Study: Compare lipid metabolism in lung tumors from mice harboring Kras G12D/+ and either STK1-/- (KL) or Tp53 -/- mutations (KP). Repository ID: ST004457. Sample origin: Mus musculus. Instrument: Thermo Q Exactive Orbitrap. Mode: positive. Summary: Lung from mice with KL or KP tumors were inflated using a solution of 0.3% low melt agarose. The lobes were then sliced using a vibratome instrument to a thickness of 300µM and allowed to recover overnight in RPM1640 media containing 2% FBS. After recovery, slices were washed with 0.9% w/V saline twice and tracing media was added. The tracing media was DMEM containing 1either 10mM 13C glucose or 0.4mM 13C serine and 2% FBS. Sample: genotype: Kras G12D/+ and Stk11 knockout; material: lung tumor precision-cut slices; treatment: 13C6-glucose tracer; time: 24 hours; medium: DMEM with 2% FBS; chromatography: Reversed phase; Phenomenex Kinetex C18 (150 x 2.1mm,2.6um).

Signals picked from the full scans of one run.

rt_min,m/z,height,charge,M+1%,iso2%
10.46,673.527,3.7e6,1,40,10
10.46,600.497,2.4e6,1,42,10
10.46,576.497,2.4e6,1,30,-
10.47,857.517,4.5e6,1,46,-
10.47,860.526,9.0e5,1,43,-
10.48,874.543,5.0e6,1,50,-
10.48,877.556,1.1e6,1,54,-
10.49,948.801,5.4e6,1,69,-
10.49,851.522,3.6e6,1,54,19
10.49,886.559,3.2e6,-,-,-
10.49,923.779,2.0e6,-,-,-
10.49,924.559,1.2e6,1,53,17
10.49,751.556,1.1e6,1,42,-
10.49,760.587,9.7e5,-,-,-
10.49,775.639,9.4e5,1,41,65
10.49,1225.741,8.8e5,1,71,29
10.49,725.512,8.6e5,1,41,-
10.50,761.592,1.2e6,1,56,88
10.50,771.625,1.2e6,1,60,88
10.50,862.560,1.1e6,1,52,-
10.50,765.605,1.1e6,1,47,70
10.50,833.513,1.1e6,1,50,25
10.50,650.513,9.9e5,1,48,-
10.50,927.569,9.9e5,1,52,-
10.53,594.449,1.7e6,1,41,-
10.53,695.503,1.4e6,1,53,-
10.53,673.589,1.2e6,1,55,-
10.53,903.569,1.2e6,1,52,-
10.53,780.515,1.5e6,1,43,-
10.54,526.482,8.7e6,1,33,11
10.54,712.512,8.0e6,1,39,8
10.54,538.522,2.2e6,1,38,-
10.54,717.467,2.0e6,1,41,-
10.54,534.508,1.7e6,-,-,-
10.54,876.557,1.5e6,-,-,-
10.54,718.532,1.5e6,1,43,-
10.54,532.502,1.2e6,-,-,-
10.54,859.533,1.1e6,-,-,-
10.54,535.512,1.1e6,-,-,-
10.54,701.506,1.0e6,1,37,-
10.54,790.559,8.9e5,-,-,-
10.54,879.570,8.7e5,1,40,-
10.55,695.485,5.8e6,1,39,9
10.55,536.515,2.2e6,1,40,-
10.55,540.528,1.4e6,1,32,-
10.55,827.522,1.4e6,1,53,-
10.55,550.562,9.5e5,1,33,-
10.55,779.590,9.4e5,-,-,-
10.55,548.555,9.1e5,1,44,-
10.55,533.505,8.7e5,-,-,-
10.56,860.543,4.2e6,1,49,13
10.56,671.503,2.6e6,1,52,14
10.56,843.516,2.0e6,-,-,-
10.57,791.482,1.6e6,1,43,-
10.58,769.501,8.1e6,1,44,-
10.58,759.495,5.5e6,1,52,13
10.58,680.522,2.3e6,1,37,12
10.58,817.498,1.7e6,-,-,-
10.58,826.543,1.7e6,-,-,-
10.58,623.385,1.6e6,1,41,-
10.58,783.525,1.3e6,1,40,-
10.58,814.546,1.0e6,1,55,-
10.58,794.532,8.8e5,-,-,-
10.59,809.516,2.5e6,1,53,-
10.60,836.543,5.1e6,1,59,-
10.60,566.454,2.2e6,1,30,-
10.60,844.519,1.1e6,-,-,-
10.60,790.616,1.0e6,-,-,-
10.60,795.516,7.8e6,1,45,13
10.60,647.503,4.7e6,1,47,8
10.60,642.436,3.6e6,1,38,11
10.60,819.517,2.2e6,1,56,-
10.60,720.517,2.2e6,1,42,-
10.60,561.487,2.2e6,1,37,-
10.60,787.607,2.1e6,1,66,102
10.60,791.619,1.6e6,1,44,56
10.60,785.601,1.5e6,-,-,-
10.60,786.603,1.4e6,-,-,-
10.60,783.594,9.2e5,-,-,-
10.61,775.567,4.0e6,-,-,-
10.61,753.505,2.6e6,1,44,-
10.61,719.569,1.7e6,1,47,-
10.61,625.409,1.3e6,1,33,-
10.61,778.576,1.1e6,-,-,-
10.61,801.653,9.9e5,1,47,70
10.61,784.598,8.6e5,-,-,-
10.62,793.498,4.3e6,1,47,-
10.62,711.495,4.2e6,1,33,-
10.62,729.505,3.5e6,1,43,12
10.62,747.516,2.8e6,1,44,-
10.62,764.544,1.1e6,1,57,-
10.62,661.527,1.1e6,1,40,-
10.63,797.640,1.0e6,1,70,107
10.63,794.562,1.0e6,1,44,-
10.64,703.500,4.3e6,1,34,11
10.65,592.469,1.9e6,-,-,-
10.66,1492.009,3.3e6,1,94,45
10.66,1513.991,9.7e5,1,92,106
10.67,743.482,7.5e6,1,37,8
10.67,1463.976,2.6e6,1,97,50
10.67,778.522,2.5e6,-,-,-
10.67,561.527,1.9e6,-,-,-
10.67,558.516,1.5e6,-,-,-
10.67,691.539,1.3e6,1,49,-
10.67,564.537,5.1e6,1,38,-
10.67,566.543,3.9e6,1,35,-
10.67,1448.014,2.6e6,1,66,-
10.67,1459.018,1.7e6,1,73,33
10.67,756.586,1.5e6,1,46,60
10.67,689.534,9.9e5,1,45,-
10.67,737.554,9.5e5,-,-,-
10.68,676.490,9.1e6,1,37,11
10.68,744.547,7.5e6,1,38,11
10.68,727.521,4.7e6,1,37,-
10.68,562.530,4.3e6,1,49,-
10.68,679.500,4.1e6,1,41,-
10.68,560.523,2.6e6,-,-,-
10.68,568.550,1.9e6,1,21,26
10.68,952.814,1.3e6,-,-,-
10.68,559.520,1.3e6,-,-,-
10.68,780.550,1.1e6,1,51,-
10.69,838.558,7.9e6,1,47,13
10.69,821.531,6.9e6,1,43,16
10.69,822.563,5.5e6,1,45,-
10.69,1604.025,4.5e6,1,94,49
10.69,786.512,2.6e6,1,32,-
10.69,809.540,1.3e6,-,-,-
10.69,611.474,1.2e6,-,-,-
10.69,1621.050,1.1e6,1,59,-
10.69,766.522,8.6e5,-,-,-
10.70,1430.835,1.4e6,1,90,35
10.70,612.478,9.2e5,1,59,-
10.70,1450.020,8.9e5,1,42,-
10.71,1766.057,2.1e6,1,107,69
10.71,587.503,1.2e6,1,47,-
10.71,782.569,1.2e6,-,-,-
10.72,905.513,3.0e6,1,49,18
10.72,664.490,2.5e6,1,30,-
10.72,814.558,1.8e6,1,46,-
10.72,735.498,1.8e6,-,-,-
10.72,750.506,1.8e6,1,51,-
10.72,753.516,1.5e6,1,33,-
10.72,628.518,1.5e6,-,-,-
10.72,854.539,1.3e6,-,-,-
10.72,846.744,1.3e6,-,-,-
10.72,898.582,1.0e6,-,-,-
10.72,915.609,9.1e5,-,-,-
10.73,920.769,1.7e6,1,74,29
10.73,797.532,1.7e6,1,51,-
10.73,555.292,1.5e6,-,-,-
10.73,977.826,1.3e6,1,63,-
10.73,802.596,1.2e6,-,-,-
10.73,531.462,9.1e5,-,-,-
10.73,758.568,8.8e5,-,-,-
10.74,847.748,6.1e6,-,-,-
10.74,750.564,5.1e6,1,49,-
10.74,779.522,4.2e6,1,39,-
10.74,753.573,3.9e6,1,48,27
10.74,969.772,3.7e6,-,-,-
10.74,881.777,3.5e6,-,-,-
10.74,773.532,2.7e6,1,50,-
10.74,876.792,2.5e6,-,-,-
10.74,1742.057,1.9e6,1,109,62
10.74,1580.026,1.6e6,1,69,-
10.74,610.539,1.4e6,1,50,-
10.74,583.507,1.3e6,1,44,-
10.74,843.537,1.3e6,1,36,-
10.74,803.589,1.1e6,1,49,-
10.74,667.500,1.0e6,-,-,-
10.74,774.563,9.4e6,-,-,-
10.74,855.568,5.7e6,1,45,16
10.74,838.541,5.4e6,1,46,-
10.74,755.521,4.4e6,1,56,20
10.74,737.511,4.4e6,-,-,-
10.74,972.782,4.4e6,1,43,-
10.74,845.741,3.3e6,-,-,-
10.74,777.572,2.2e6,-,-,-
10.74,1718.057,2.0e6,1,97,56
10.74,881.514,1.8e6,1,58,-
10.74,857.514,1.3e6,1,43,-
10.74,688.490,1.2e6,1,49,-
10.74,1694.057,1.2e6,1,95,61
10.74,868.566,1.1e6,1,54,63
10.74,765.614,9.9e5,1,52,70
10.74,874.583,9.3e5,-,-,-
10.74,889.598,9.2e5,-,-,-
10.74,608.532,8.8e5,-,-,-
10.75,614.553,2.1e6,1,53,-
10.75,612.546,1.8e6,1,54,-
10.75,634.480,1.6e6,1,42,-
10.75,888.573,1.1e6,-,-,-
10.75,763.608,1.0e6,-,-,-
10.76,734.496,3.7e6,-,-,-
10.76,616.560,1.6e6,-,-,-
10.76,776.568,1.3e6,-,-,-
10.76,853.537,1.3e6,-,-,-
10.76,668.451,1.1e6,-,-,-
10.76,829.539,9.4e5,-,-,-
10.77,729.516,3.7e6,1,51,-
10.77,770.532,2.5e6,1,35,-
